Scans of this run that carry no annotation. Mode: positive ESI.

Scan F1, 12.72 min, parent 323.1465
99.0417 5
123.0461 5
143.0865 4
163.1418 4
163.1586 6
168.0625 5
173.0972 4
174.1367 4
181.0795 6
183.0805 7
192.8714 5
199.0765 5
205.1213 4
211.0745 6
217.0523 7
219.0992 5
219.1386 4
225.0728 4
233.9153 5
235.1296 5
239.0644 12
240.0730 4
241.0467 6
254.1016 4
255.0661 4
277.1740 8
281.0790 50
284.0923 5
285.1109 7
296.1308 5
299.0948 9
321.1342 8
321.1671 18
321.2016 6
321.2508 6
323.1491 100

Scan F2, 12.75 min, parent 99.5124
78.9989 12
83.9973 12
88.0044 71
88.9980 23
97.0099 100
98.0050 21

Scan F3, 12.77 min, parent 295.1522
90.9749 12
104.0904 21
123.0410 54
125.0200 14
151.0772 25
173.0910 10
180.0715 15
182.0690 17
185.0593 15
195.1004 12
205.0522 11
207.1028 10
225.0397 15
228.0872 24
231.0516 17
233.1852 14
235.0944 11
235.1254 18
237.1159 31
241.0429 11
245.1200 12
248.1545 5
251.9087 10
252.9758 10
259.2026 15
263.1307 11
268.2705 17
293.0975 11
293.1683 20
295.1534 100

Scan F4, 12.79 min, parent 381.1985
83.0060 12
121.0243 11
123.0415 27
149.0250 10
164.0789 12
175.0353 16
179.0635 19
179.1064 12
181.0843 31
186.0249 14
187.0377 14
193.0864 12
194.1044 13
195.0992 23
208.1054 11
209.0348 10
215.0345 27
215.0672 17
229.0487 19
235.1342 20
237.1110 18
239.0656 13
249.1628 12
255.1227 11
257.0790 33
259.1731 13
263.1288 11
271.0925 26
281.1891 16
295.1526 16
309.8844 12
313.1473 100
314.1515 12
379.1502 23
379.1738 28
379.3033 11

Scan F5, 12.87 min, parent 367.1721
95.0460 15
107.9642 21
110.1100 20
119.0115 14
122.0328 15
123.0173 15
123.0438 42
137.0575 72
179.0704 39
181.0815 31
193.0404 14
193.0825 28
196.0675 15
209.0804 29
221.9833 17
223.0891 20
235.1332 16
236.0973 18
237.1069 57
239.1227 20
251.1221 22
267.1182 16
277.1788 18
279.1219 15
293.1370 21
297.1644 17
307.1542 21
310.1709 15
311.1501 22
351.1870 15
365.0644 21
365.1087 57
365.1608 69
365.1992 83
365.2234 54
367.1751 100

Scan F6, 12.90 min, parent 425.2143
109.0599 13
123.0386 19
127.1499 15
137.0573 14
163.1097 17
165.0913 41
177.0875 29
178.0882 13
181.0728 14
191.1094 22
201.1713 15
205.1073 15
205.9106 13
214.8601 16
215.1835 17
218.0966 13
221.1141 23
237.1137 30
258.9726 16
261.1102 15
261.1875 16
277.1572 18
279.1297 20
283.1553 15
293.1415 15
310.1665 15
311.1125 14
347.2202 22
351.1655 19
365.1618 14
381.2296 15
423.0373 14
423.1963 66
423.2359 41
423.3120 16
425.2186 100

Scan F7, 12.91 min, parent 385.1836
95.0092 14
123.0422 35
125.0144 13
137.0620 20
138.0508 12
153.0558 19
163.0745 12
164.0804 13
165.0495 11
167.0305 11
181.0883 12
183.0682 30
194.0849 12
195.0990 42
197.0777 28
197.1170 14
198.0816 19
209.1172 18
231.1232 14
233.1223 13
237.1130 39
243.0677 13
255.1280 58
257.1353 18
285.0757 15
315.1342 12
326.8266 16
329.1627 12
331.0799 12
338.3384 15
345.2290 13
355.1997 14
359.0727 16
383.1428 13
383.2085 49
385.1852 100

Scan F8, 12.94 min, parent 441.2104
80.9535 16
119.9556 12
124.0474 18
125.1369 16
137.0533 22
137.0944 19
139.0724 18
149.0593 16
151.1475 14
152.0503 15
167.0633 16
173.1307 14
177.0872 22
182.0893 19
184.8884 33
195.0983 14
197.1008 16
206.0898 16
209.0831 32
221.1055 18
223.0929 23
235.1086 13
237.1131 19
240.0546 14
251.1327 33
252.0797 13
254.1371 12
255.1101 12
275.1611 19
312.1484 15
325.1630 22
381.1834 21
425.1972 14
439.1984 33
439.2249 37
441.2068 100

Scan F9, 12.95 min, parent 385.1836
80.9476 18
81.0328 20
123.0407 51
128.0620 13
135.0795 18
136.0477 19
137.0582 50
164.0796 23
165.0513 14
167.0644 22
179.0704 33
179.1074 27
180.1096 16
181.0839 54
193.1231 15
197.0790 38
207.1012 19
213.1325 29
222.0896 15
223.1268 15
237.1021 25
238.9044 14
245.1020 13
253.1374 14
255.1210 57
259.0820 14
275.1515 14
311.1492 37
327.1560 27
351.1196 13
356.0878 17
363.8165 18
365.2378 17
383.1694 40
383.2023 100
385.1890 76

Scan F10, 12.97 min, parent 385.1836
81.0709 31
83.0862 33
90.9779 29
99.0453 26
121.0614 22
123.0434 46
123.0960 22
137.0541 27
139.0721 47
142.0835 26
154.0947 29
177.0892 26
179.0679 28
181.0828 26
182.0955 29
183.0727 24
193.0904 27
197.0818 63
225.0844 38
237.1117 72
239.0657 21
239.1276 25
243.0888 22
243.1673 30
255.1201 100
267.1174 24
271.1118 36
293.1351 30
293.9078 37
295.1164 25
301.0403 30
311.1475 26
314.1524 26
315.1513 53
338.3426 38
383.1651 71

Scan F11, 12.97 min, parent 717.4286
85.0999 7
123.0400 7
139.0775 6
141.1313 6
143.1064 7
144.0099 6
148.9973 17
151.1133 21
175.1438 8
179.0171 6
195.0620 6
209.0774 6
211.0984 5
223.1243 6
225.0432 8
276.1936 5
313.2760 7
351.1668 7
361.2643 6
361.3234 5
369.1945 8
391.2430 6
393.1837 6
394.2601 8
395.2546 6
441.2187 16
471.4185 7
497.2794 85
498.2788 22
595.4788 10
635.4822 13
713.4849 7
714.2899 6
715.1989 7
715.5681 11
717.4316 100

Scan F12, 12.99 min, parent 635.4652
98.0946 14
131.0750 14
187.1483 13
189.0480 11
204.8634 12
209.0820 29
261.0192 11
269.1378 10
292.9041 14
307.2123 13
311.1793 11
353.2087 14
362.0020 11
392.9128 13
408.1265 11
419.2793 13
463.3074 10
464.3717 20
505.2345 13
517.3573 10
533.3275 13
561.3304 11
573.4791 15
586.5405 10
601.5208 11
618.5577 12
620.4177 11
632.2830 13
632.5270 21
633.1334 10
633.1803 39
633.2872 14
633.3539 16
633.4880 24
633.5237 18
635.4652 100

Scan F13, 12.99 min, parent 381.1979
98.0647 7
115.0479 6
123.0390 9
132.0546 6
160.0310 6
164.0779 10
165.0541 6
169.0066 7
179.0671 14
183.0636 6
193.0542 7
193.0831 7
195.0961 7
203.0343 6
207.1399 7
209.0784 18
223.0875 7
229.0468 11
229.0905 6
237.1066 22
257.0829 22
259.9622 6
267.1231 8
267.1615 7
269.1784 7
271.0966 15
309.1339 8
313.1392 100
314.1484 27
321.1649 9
323.1136 8
378.9114 7
379.1758 10
379.2190 11
379.2641 13
381.1930 72

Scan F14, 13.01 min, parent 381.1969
123.0469 18
125.0204 11
143.9563 8
148.0847 10
153.0526 10
163.0354 12
164.0970 8
179.1039 9
197.0813 11
203.0350 13
205.8361 10
209.0822 19
211.0921 15
215.0328 18
215.0749 11
223.0940 10
243.0997 9
245.1866 12
246.8429 10
255.1214 9
257.0932 15
261.1479 10
267.1119 8
271.0980 29
271.1346 16
293.1706 16
313.1427 100
314.1440 21
320.1399 9
321.2164 10
324.1530 8
337.0281 8
361.2042 9
379.0031 8
379.1966 9
379.2815 13

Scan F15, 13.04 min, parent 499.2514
85.1004 16
123.0423 29
133.9814 21
139.1097 18
155.0116 25
165.0533 20
173.0576 17
179.1050 15
183.0383 25
196.1045 16
197.0795 44
237.1100 17
239.0869 26
251.1032 16
251.1279 17
253.1010 43
259.1003 22
271.0932 18
279.1178 17
281.1601 25
283.1132 14
301.2681 17
309.1308 30
309.1676 18
311.1490 20
311.2943 17
337.1087 17
369.1782 25
375.3637 15
381.1815 18
390.2355 19
409.1536 17
462.4105 20
496.1449 23
497.2451 90
499.2491 100

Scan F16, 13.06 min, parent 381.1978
118.9808 7
131.0655 9
163.0736 9
165.0876 20
177.0907 12
178.9874 9
184.1740 10
193.0847 11
197.0769 10
205.0789 8
209.0819 13
223.0883 12
227.0943 9
233.1568 9
237.1086 15
239.0492 8
242.0859 9
249.0716 14
253.0927 10
257.0836 16
264.0988 10
267.1302 10
268.1208 8
270.0084 8
270.1198 7
271.0965 15
285.0086 10
295.1472 11
309.1206 10
313.1446 100
314.1541 13
323.1438 13
323.1863 8
370.1281 9
379.1679 29
379.2046 22

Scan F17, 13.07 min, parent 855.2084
95.0880 7
167.0646 3
223.0647 5
225.0477 5
237.1088 4
266.9964 4
268.9919 5
281.0489 4
283.0496 7
285.0096 8
286.0160 8
291.1832 3
298.0703 4
299.0667 8
300.0602 4
301.0591 6
355.0689 7
356.0635 6
357.0793 8
359.0276 5
360.0310 4
371.0998 12
372.1048 4
373.1061 5
375.0780 4
430.0960 4
431.0892 7
445.1289 8
446.1217 5
447.1130 4
505.0547 3
515.2769 4
568.3618 3
803.8791 3
851.6132 5
855.2092 100

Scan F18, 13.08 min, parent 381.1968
115.0559 6
121.0267 7
122.0296 8
123.0427 12
135.0791 7
137.0542 6
164.0797 10
179.1021 9
181.0854 8
191.0260 7
191.0727 13
193.0769 8
203.0311 7
209.0758 6
211.0565 6
215.0325 7
215.0688 7
221.1167 7
225.1270 7
229.0277 6
251.0926 13
257.0781 23
259.0906 8
265.1050 7
267.1032 6
307.1381 7
313.1438 100
314.1465 9
320.1838 7
321.1279 8
345.1873 6
353.0675 7
353.2224 7
379.1738 9
379.2095 16
379.2517 7

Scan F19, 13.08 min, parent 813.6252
131.0849 33
136.0804 36
149.1327 66
177.1220 34
183.9590 32
187.1504 44
189.1637 40
191.0825 44
193.0833 33
201.1248 44
201.1640 88
203.1760 36
241.1959 57
265.1862 41
282.0524 36
285.0052 33
295.2363 33
299.0576 100
313.2743 69
314.2539 97
355.0744 88
356.0714 60
415.2896 35
433.3104 79
444.2227 33
503.1078 39
540.2876 33
579.1384 33
591.5059 39
592.4962 34
605.4510 60
606.4601 54
623.4707 72
795.6234 87
796.6328 50
811.6057 41

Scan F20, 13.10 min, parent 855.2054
118.9764 11
127.0779 10
137.0568 9
221.1199 11
223.0566 10
234.1260 8
269.1549 7
275.0572 8
281.0534 12
285.0135 9
295.1516 7
299.0665 14
355.0313 7
355.0676 26
357.0716 20
358.0713 7
371.1089 14
373.1043 11
375.1158 9
381.1925 9
415.2038 7
445.1219 13
447.1990 8
448.1065 8
595.4119 8
611.1064 7
615.5172 13
661.2977 7
710.9079 7
808.0176 11
811.2504 8
820.6151 9
851.4389 10
851.7712 9
853.6669 13
855.2081 100

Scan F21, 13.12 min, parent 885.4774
107.0779 2
138.0652 3
140.0682 2
167.0346 2
177.0911 2
182.9671 4
195.1218 3
204.2477 2
209.0763 2
223.0959 2
223.1318 2
237.1086 5
245.8568 2
268.8055 2
269.1362 2
270.9838 18
272.9903 4
288.9946 2
299.0818 2
323.1935 2
329.0274 13
330.0466 2
432.1962 2
497.1404 2
504.2905 3
524.2454 2
551.3099 2
605.2414 20
606.2424 5
607.2460 19
608.2481 6
881.4291 2
881.5691 4
883.4688 2
883.6780 2
885.4758 100

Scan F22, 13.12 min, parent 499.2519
80.9481 27
111.1211 22
117.9834 17
122.0641 16
123.0432 14
123.0834 16
137.0562 32
139.0738 32
152.8374 22
175.1138 15
177.1197 15
181.0847 22
183.0323 15
194.0856 19
197.0775 29
223.0912 18
241.1002 18
248.0915 15
251.1292 14
253.1117 28
268.1019 16
271.1872 18
277.1235 17
293.1374 16
297.0131 22
307.1490 25
309.1680 31
349.1639 15
367.1770 15
369.1879 20
372.7185 14
442.2601 16
496.2810 24
497.2331 100
497.2948 37
499.2539 79

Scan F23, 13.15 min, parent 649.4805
85.0267 1
123.0416 3
135.0787 2
136.0561 1
151.0749 1
183.0674 3
194.0903 2
204.1086 4
219.1006 1
228.8185 2
231.1718 1
234.1134 2
243.0978 2
260.1112 1
262.8418 2
273.0868 1
282.2654 1
291.1716 1
311.1366 2
329.1548 2
330.8763 1
359.2068 1
361.2377 1
375.2707 2
451.3491 1
455.3431 1
468.3549 12
469.3617 4
470.3642 3
513.2840 2
589.3580 2
646.3298 2
646.5127 2
647.4373 2
647.4979 2
649.4821 100

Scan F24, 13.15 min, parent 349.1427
119.0589 6
126.0883 7
137.1317 12
149.0567 9
149.1021 10
158.9900 8
169.0829 9
179.0659 7
180.0724 9
184.0673 12
185.0834 9
201.0808 6
216.2394 10
218.0725 7
219.0999 9
223.0975 7
245.0788 7
261.1470 10
276.9722 9
279.1241 9
288.1324 8
291.1564 6
293.1023 5
293.1285 4
295.1154 6
304.1516 6
329.1702 9
331.1489 11
347.1471 8
347.1832 29
347.2550 16
347.3440 9
349.1440 100

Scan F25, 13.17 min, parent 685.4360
136.0626 10
149.0966 16
166.0778 10
180.1101 9
181.0845 11
189.1400 10
195.0654 10
195.0997 14
204.1115 10
207.0935 11
225.0696 10
231.0444 9
243.1011 13
251.0804 11
309.1744 11
327.1684 15
339.2158 12
351.1833 15
365.1479 16
381.1946 13
383.1690 13
402.8790 10
411.1019 11
421.3443 17
439.1818 11
551.2925 10
558.4165 11
561.4903 9
569.4929 9
682.3701 13
682.4991 17
682.5410 12
683.3368 13
683.4344 15
683.5514 32
685.4388 100

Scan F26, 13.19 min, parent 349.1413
101.0591 6
109.0759 5
123.1152 5
124.0492 4
140.0385 4
147.0435 4
159.0144 6
166.9987 4
173.8497 4
176.1076 5
182.1628 4
190.0549 6
196.0727 4
211.1003 3
219.1000 3
221.0535 5
234.0770 5
235.1374 9
244.0574 5
277.9250 4
279.1665 4
281.1753 5
283.1203 5
289.1844 4
289.7435 4
291.1518 4
291.2035 4
291.2233 4
305.1815 5
326.0684 4
334.2749 5
347.1590 11
347.1770 10
347.2213 13
347.2612 4
349.1432 100

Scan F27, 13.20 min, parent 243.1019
81.0707 5
108.0507 5
116.9738 6
127.0519 5
128.0624 11
131.0486 29
135.9761 7
147.0488 5
150.9518 6
151.9880 5
157.1002 5
159.0473 20
173.0623 16
175.0355 15
177.0626 7
182.0708 9
185.0606 12
187.0367 12
187.0719 5
188.0707 5
188.0907 5
189.0559 100
190.0562 12
199.0398 9
201.0520 9
202.0574 8
210.0763 12
211.0735 11
212.0768 8
213.0567 8
217.8780 6
227.0699 6
228.0393 5
228.0817 5
233.8819 9
243.1046 87

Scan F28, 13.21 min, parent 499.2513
112.0830 23
119.9800 15
123.0398 69
123.0810 36
135.0747 16
137.0553 45
155.0686 25
160.0381 19
181.0822 32
191.0727 17
199.0873 20
204.0833 26
211.0987 19
233.0778 17
235.1322 19
237.1196 29
255.1181 36
259.0986 52
260.1031 30
269.1238 17
284.8146 21
293.0558 20
312.1868 16
319.1182 15
323.1544 16
325.1303 19
366.1631 17
369.1211 15
392.3185 16
396.0603 19
427.8321 16
428.8023 17
497.1905 25
497.2340 100
497.2752 42
499.2523 94

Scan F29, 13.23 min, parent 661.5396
81.0707 11
123.0783 10
135.0799 13
136.0504 9
139.0733 13
147.1115 11
167.0675 11
167.1452 10
169.0532 10
173.1372 11
179.1010 11
179.1421 30
180.1467 22
215.1118 9
220.9993 14
223.0899 10
255.0792 11
300.0954 13
311.1446 13
313.2764 24
331.2602 91
332.2655 26
343.9400 10
349.2505 15
405.2959 12
423.3223 11
427.2493 11
440.2270 11
460.3218 13
495.2675 14
536.4985 16
607.3800 23
646.4590 11
659.3229 21
659.5222 14
661.5330 100

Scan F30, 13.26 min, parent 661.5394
83.0867 8
101.0572 7
123.0422 31
131.0847 13
153.0570 7
165.1106 7
179.1004 8
179.1438 21
212.1058 8
233.1188 12
237.1470 8
262.1550 9
282.9224 8
325.1083 11
325.1247 11
327.1512 11
331.2611 93
332.2706 43
353.9275 8
365.3147 9
380.0859 8
403.1859 9
403.2839 8
405.3018 14
406.3244 11
418.1135 9
461.3528 9
520.3421 10
521.4287 8
529.7010 8
658.1161 8
658.3059 8
658.7863 8
659.3248 15
659.4884 8
661.5344 100

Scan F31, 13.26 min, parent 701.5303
123.0451 74
132.9874 49
156.9805 25
161.0712 33
165.0950 24
178.1303 28
209.0762 42
229.2011 31
255.1190 74
265.1942 24
269.1416 25
271.1175 28
279.1334 27
296.0486 28
321.1767 28
347.0360 30
349.2739 27
369.2034 31
371.1747 31
371.2539 36
377.2703 28
381.1954 49
387.1691 25
405.2527 26
410.2172 28
446.3057 31
479.3455 26
479.4028 24
572.4750 39
573.4860 69
575.5006 100
576.5110 70
683.5306 58
684.5179 53
699.4361 35
699.6136 31

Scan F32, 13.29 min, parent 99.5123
78.9991 22
88.0033 58
97.0105 100
98.0018 8

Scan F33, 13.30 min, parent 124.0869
105.9494 6
107.0628 3
115.9651 7
124.0854 100

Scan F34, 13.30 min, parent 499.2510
116.0704 17
121.1061 24
123.0419 32
138.0627 28
164.0801 18
177.1217 22
181.0877 29
183.0604 17
195.0946 28
199.0350 18
209.0795 40
211.0924 22
221.1180 24
223.0342 16
237.1076 18
243.0690 15
249.0587 17
253.1059 20
259.1758 18
265.1082 31
307.1540 28
309.1825 16
311.1459 23
349.2017 15
356.1499 20
361.2316 15
367.1674 18
370.2048 25
395.1696 16
445.3225 17
483.4078 17
491.8064 15
496.1918 38
496.2503 27
497.2318 94
497.2746 100

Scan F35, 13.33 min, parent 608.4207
99.0820 3
109.0646 3
120.9649 2
121.1040 2
123.0481 3
135.0788 2
153.0528 2
153.1443 2
161.1293 2
163.1065 2
165.0589 2
175.0738 2
195.0343 3
239.1035 2
251.1298 3
256.1578 2
263.1257 2
267.1207 3
277.1457 2
279.1889 2
290.9952 2
304.0973 3
310.3170 3
349.1348 5
361.2716 2
363.1886 2
365.1926 2
401.2976 2
489.1940 2
604.4001 2
605.2770 5
605.3159 5
605.3762 4
605.4164 4
606.5195 4
608.4217 100

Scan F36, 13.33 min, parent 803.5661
80.9497 4
83.0869 5
123.0409 5
137.0596 13
149.0958 5
153.0502 5
163.0739 6
173.1089 4
185.0464 5
186.1212 4
197.0758 5
197.1346 4
211.0957 4
212.0667 5
219.1300 4
237.1137 7
253.1375 4
337.1171 9
340.1873 5
401.1853 5
403.1674 4
457.2032 4
460.2175 5
465.1746 6
475.1853 4
484.2842 4
521.3091 13
523.3298 10
524.3301 5
561.4481 4
637.4844 6
657.5908 5
755.9563 4
799.5766 4
801.6315 5
803.5662 100

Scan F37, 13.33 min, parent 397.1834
80.9485 17
81.0336 13
138.0615 13
143.0064 18
161.0180 27
163.0743 15
165.0513 25
165.0842 37
167.1076 24
176.1089 15
178.1021 15
196.0677 17
207.1008 20
209.0794 43
210.0860 17
213.1067 16
219.1755 14
223.0577 17
225.1071 15
227.1301 18
237.1100 41
251.1238 30
263.1326 15
277.1427 17
280.1094 14
283.1222 15
307.1598 15
325.1352 29
337.1705 15
359.2742 18
367.1991 15
383.2737 18
395.1623 34
395.2004 59
395.2381 45
397.1870 100

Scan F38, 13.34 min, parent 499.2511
99.0451 13
123.0416 23
137.0599 20
147.0591 19
156.0679 12
161.0942 13
171.0128 13
175.0406 21
181.0895 23
184.8838 17
195.0679 12
209.0770 24
210.0879 12
237.1151 23
251.0911 13
253.0688 12
253.1047 13
255.1235 40
265.0952 26
267.1579 17
268.1138 12
280.1278 16
284.9231 13
295.1524 16
311.1466 14
329.1581 14
351.1796 24
367.1982 13
384.0863 13
394.2418 12
491.8058 15
496.2146 16
496.3386 15
497.2335 42
497.2732 52
499.2512 100

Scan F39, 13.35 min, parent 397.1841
122.0707 13
123.0405 24
125.0278 9
135.0768 13
143.0847 12
151.0704 10
153.0930 9
153.1635 10
181.0943 9
193.0870 23
205.0920 12
209.0808 21
221.1158 9
223.0999 18
235.0131 11
237.1163 12
249.1060 11
252.1665 10
253.1389 13
257.1824 11
267.1180 23
284.0663 10
298.9097 10
307.1530 12
309.1330 9
323.1620 10
335.2219 21
338.1478 10
355.0840 11
367.1658 12
395.0780 10
395.1465 26
395.1775 16
395.2441 24
395.3472 10
397.1860 100

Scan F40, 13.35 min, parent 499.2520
90.9782 12
123.0423 29
137.0581 15
152.0857 12
161.0612 11
181.0835 20
184.1859 11
185.0730 21
191.0974 13
195.0955 18
197.0903 11
211.0965 15
224.0982 12
235.1306 26
237.1085 30
249.1127 14
251.0816 14
267.1107 13
267.1295 13
268.1073 14
269.1360 14
287.1593 14
295.1498 22
307.1189 15
311.1530 24
319.0422 13
327.1457 21
366.1560 12
401.3601 12
423.0419 12
426.2422 13
452.9623 12
496.9706 12
497.2403 100
497.3587 14
499.2528 95

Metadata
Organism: Citrus sinensis
Instrument: maXis 4G
Preparation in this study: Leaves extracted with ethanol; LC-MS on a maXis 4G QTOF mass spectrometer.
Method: maXis 4G LC-MS
Extract: ethanol
Material: leaf
Title: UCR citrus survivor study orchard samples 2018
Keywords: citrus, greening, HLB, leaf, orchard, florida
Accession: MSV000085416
